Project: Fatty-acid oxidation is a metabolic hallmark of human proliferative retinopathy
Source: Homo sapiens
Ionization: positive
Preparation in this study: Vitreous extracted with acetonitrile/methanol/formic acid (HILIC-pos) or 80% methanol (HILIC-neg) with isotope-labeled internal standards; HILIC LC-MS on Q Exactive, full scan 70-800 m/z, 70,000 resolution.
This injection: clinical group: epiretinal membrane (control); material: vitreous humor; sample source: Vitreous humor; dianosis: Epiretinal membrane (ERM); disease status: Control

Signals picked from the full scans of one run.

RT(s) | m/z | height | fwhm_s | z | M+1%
376 | 272.258 | 2.2e5 | 4 | 1 | 13
376 | 415.254 | 1.1e5 | 4 | 1 | 22
376 | 124.076 | 8.3e4 | 5 | - | -
376 | 134.032 | 2.3e5 | 4 | - | -
376 | 637.468 | 1.3e5 | 4 | 2 | 73
376 | 262.091 | 1.0e5 | 6 | - | -
376 | 218.211 | 9.7e4 | 4 | - | -
376 | 144.985 | 8.1e4 | 4 | - | -
377 | 112.051 | 2.9e5 | 4 | - | -
377 | 195.102 | 1.5e5 | 24 | - | -
377 | 144.175 | 9.9e4 | 4 | - | -
377 | 142.098 | 3.3e5 | 15 | 1 | 7
377 | 234.206 | 1.1e5 | 5 | - | -
378 | 118.065 | 7.6e5 | 37 | - | -
378 | 341.353 | 2.7e5 | 3 | 1 | 24
378 | 227.086 | 1.7e5 | 4 | - | -
379 | 227.175 | 3.6e5 | 2 | - | -
379 | 125.986 | 3.4e5 | 25 | - | -
379 | 184.986 | 3.2e5 | 2 | - | -
379 | 158.961 | 3.0e5 | 2 | - | -
379 | 114.066 | 2.4e5 | 5 | - | -
379 | 167.013 | 2.4e5 | 20 | - | -
379 | 118.086 | 2.0e5 | 2 | - | -
379 | 126.022 | 2.0e5 | 2 | - | -
379 | 139.988 | 1.9e5 | 3 | - | -
379 | 171.993 | 1.8e5 | 2 | - | -
379 | 130.966 | 1.8e5 | 2 | - | -
379 | 130.050 | 1.7e5 | 3 | - | -
379 | 128.951 | 1.6e5 | 2 | - | -
379 | 169.977 | 1.6e5 | 2 | - | -
379 | 199.988 | 1.5e5 | 2 | - | -
379 | 201.196 | 1.2e5 | 4 | - | -
379 | 186.981 | 1.2e5 | 3 | - | -
379 | 236.939 | 1.1e5 | 4 | - | -
379 | 208.944 | 9.8e4 | 4 | - | -
379 | 249.970 | 9.7e4 | 3 | - | -
379 | 275.889 | 9.4e4 | 3 | - | -
379 | 143.959 | 9.4e4 | 4 | - | -
379 | 140.996 | 7.6e4 | 5 | - | -
379 | 82.945 | 1.0e5 | 21 | - | -
